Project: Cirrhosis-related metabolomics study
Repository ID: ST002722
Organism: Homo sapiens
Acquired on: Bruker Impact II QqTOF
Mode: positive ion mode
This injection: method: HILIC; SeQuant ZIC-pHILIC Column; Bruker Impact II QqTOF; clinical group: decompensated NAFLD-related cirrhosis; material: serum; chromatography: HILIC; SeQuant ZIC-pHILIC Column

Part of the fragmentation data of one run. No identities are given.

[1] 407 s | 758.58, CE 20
184.08 0.758
185.08 0.048
756.56 0.062
758.58 1.000

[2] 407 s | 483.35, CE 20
104.11 1.000
184.08 0.330
481.36 0.138
483.34 0.144
483.37 0.249

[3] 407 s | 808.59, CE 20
184.08 1.000
806.58 0.710
808.59 0.604

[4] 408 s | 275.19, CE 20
97.10 1.000

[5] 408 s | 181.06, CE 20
69.04 1.000

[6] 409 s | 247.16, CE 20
246.21 1.000

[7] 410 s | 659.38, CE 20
413.31 0.643
430.30 0.715
431.33 1.000
448.32 0.588
643.37 0.510

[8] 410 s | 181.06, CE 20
69.04 1.000
163.05 0.203

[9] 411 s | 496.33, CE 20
86.10 0.032
104.11 0.694
105.11 0.038
184.08 0.907
185.08 0.055
478.34 0.062
494.33 0.035
496.35 1.000

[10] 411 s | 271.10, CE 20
122.03 0.201
139.06 1.000
140.04 0.208

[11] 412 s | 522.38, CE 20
86.10 0.039
104.11 0.847
105.11 0.040
184.08 1.000
185.08 0.066
506.37 0.040
520.35 0.585
522.37 0.528

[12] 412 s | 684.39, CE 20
292.15 1.000
684.38 1.000

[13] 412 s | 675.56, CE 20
184.08 1.000
185.08 0.068
673.53 0.081
675.56 0.477

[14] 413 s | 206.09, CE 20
87.03 1.000
159.05 0.684

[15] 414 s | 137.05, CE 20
137.05 1.000

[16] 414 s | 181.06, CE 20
65.01 0.083
69.04 1.000
71.05 0.083
75.03 0.074
81.04 0.118
99.05 0.122
103.03 0.096
133.04 0.136
163.05 0.115

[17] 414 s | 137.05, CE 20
137.05 1.000

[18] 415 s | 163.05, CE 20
69.04 0.439
73.01 0.497
74.06 1.000
86.99 0.584
99.03 0.437
116.06 0.485
120.07 0.530
145.04 0.855

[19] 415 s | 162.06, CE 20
73.01 0.542
74.06 1.000
86.99 0.875
99.03 0.513
116.06 0.989
120.07 0.620
145.04 0.934

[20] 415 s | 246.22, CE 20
113.04 1.000
246.21 0.294

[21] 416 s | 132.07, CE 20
73.07 0.906
86.06 1.000
86.10 0.413

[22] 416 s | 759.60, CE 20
184.08 1.000
185.08 0.060
518.33 0.031
759.58 0.589

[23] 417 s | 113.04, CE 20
70.03 1.000
113.04 0.978

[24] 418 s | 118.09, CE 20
72.08 1.000

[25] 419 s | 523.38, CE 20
86.10 0.045
104.11 0.856
105.11 0.054
184.08 1.000
185.08 0.071
504.35 0.032
506.37 0.051
520.35 0.087
521.35 0.220
523.37 0.211

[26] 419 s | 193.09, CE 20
121.03 1.000

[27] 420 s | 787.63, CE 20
184.08 1.000
784.60 0.323
785.59 0.333
787.61 0.489

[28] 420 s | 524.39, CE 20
86.10 0.034
104.11 0.656
105.11 0.037
184.08 0.683
185.08 0.047
504.35 0.024
506.37 0.051
522.36 0.486
524.38 1.000

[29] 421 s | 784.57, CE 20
184.08 1.000
185.08 0.061
782.58 0.486
784.60 0.625

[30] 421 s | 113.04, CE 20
70.03 1.000
96.01 0.553
113.04 0.930

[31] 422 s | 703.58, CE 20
184.08 1.000
185.08 0.065
701.57 0.133
703.58 0.426

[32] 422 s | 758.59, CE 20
137.05 0.054
184.08 0.808
185.08 0.039
518.33 0.051
756.57 0.041
758.58 1.000

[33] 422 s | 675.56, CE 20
184.08 1.000
185.08 0.069
673.54 0.088
675.56 0.364

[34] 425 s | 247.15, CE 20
88.08 0.088
97.03 0.164
113.04 0.268
114.07 0.125
115.05 0.274
118.07 0.273
126.06 0.107
144.09 0.197
146.07 0.752
147.07 0.086
170.07 0.083
188.08 1.000
189.08 0.154

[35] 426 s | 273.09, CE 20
137.05 1.000
138.05 0.070

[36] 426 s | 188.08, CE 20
84.08 1.000

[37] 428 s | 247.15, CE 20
73.03 0.055
97.03 0.186
113.04 0.068
114.07 0.093
115.04 0.075
115.05 0.281
118.07 0.233
127.05 0.054
133.05 0.066
144.09 0.237
146.07 0.726
147.07 0.095
157.07 0.058
170.06 0.082
188.08 1.000
189.08 0.104
211.08 0.059

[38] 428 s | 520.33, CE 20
86.10 0.039
104.11 0.791
105.11 0.048
184.08 0.875
185.08 0.035
258.12 0.036
502.34 0.039
504.35 0.029
518.33 0.027
520.35 1.000

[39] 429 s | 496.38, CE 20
86.10 0.030
104.11 0.601
105.11 0.031
184.08 0.680
185.08 0.030
478.34 0.055
479.34 0.021
494.33 0.036
496.35 1.000

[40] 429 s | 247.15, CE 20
73.03 0.061
97.03 0.142
113.04 0.063
114.07 0.067
115.06 0.235
118.07 0.228
126.06 0.079
127.05 0.066
143.08 0.059
144.09 0.241
146.07 0.949
147.07 0.106
170.06 0.107
188.08 1.000
189.08 0.132

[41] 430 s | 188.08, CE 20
84.09 0.970
118.07 1.000
130.09 0.897
146.07 0.867

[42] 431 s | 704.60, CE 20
184.08 1.000
185.08 0.079
496.36 0.031
701.57 0.055
702.57 0.070
704.59 0.248

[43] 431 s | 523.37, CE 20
86.10 0.064
104.11 0.873
105.11 0.063
184.08 1.000
185.08 0.073
258.12 0.037
504.35 0.034
506.37 0.058
520.35 0.081
521.35 0.225
523.37 0.220

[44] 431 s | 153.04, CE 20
137.05 1.000

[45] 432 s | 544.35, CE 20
104.11 0.636
137.05 0.280
184.08 0.646
544.35 1.000

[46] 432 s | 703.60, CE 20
184.08 1.000
185.08 0.069
701.57 0.117
703.58 0.428

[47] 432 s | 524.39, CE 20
86.10 0.033
104.11 0.560
105.12 0.029
184.08 0.638
185.08 0.043
258.12 0.027
504.35 0.023
506.37 0.041
521.35 0.021
522.36 0.461
524.38 1.000

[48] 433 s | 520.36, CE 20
86.10 0.048
104.11 0.867
184.08 1.000
185.08 0.037
502.34 0.041
504.35 0.035
506.37 0.032
520.35 0.909

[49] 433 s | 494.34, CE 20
86.10 0.035
104.11 0.887
105.11 0.042
184.08 1.000
185.08 0.042
258.12 0.033
478.34 0.088
494.33 0.075

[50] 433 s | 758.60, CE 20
184.08 0.868
185.08 0.053
756.56 0.040
758.58 1.000

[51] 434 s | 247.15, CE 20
115.06 0.059
118.07 0.228
144.09 0.237
146.07 0.959
147.07 0.085
170.07 0.062
188.08 1.000
189.08 0.200
247.15 0.048
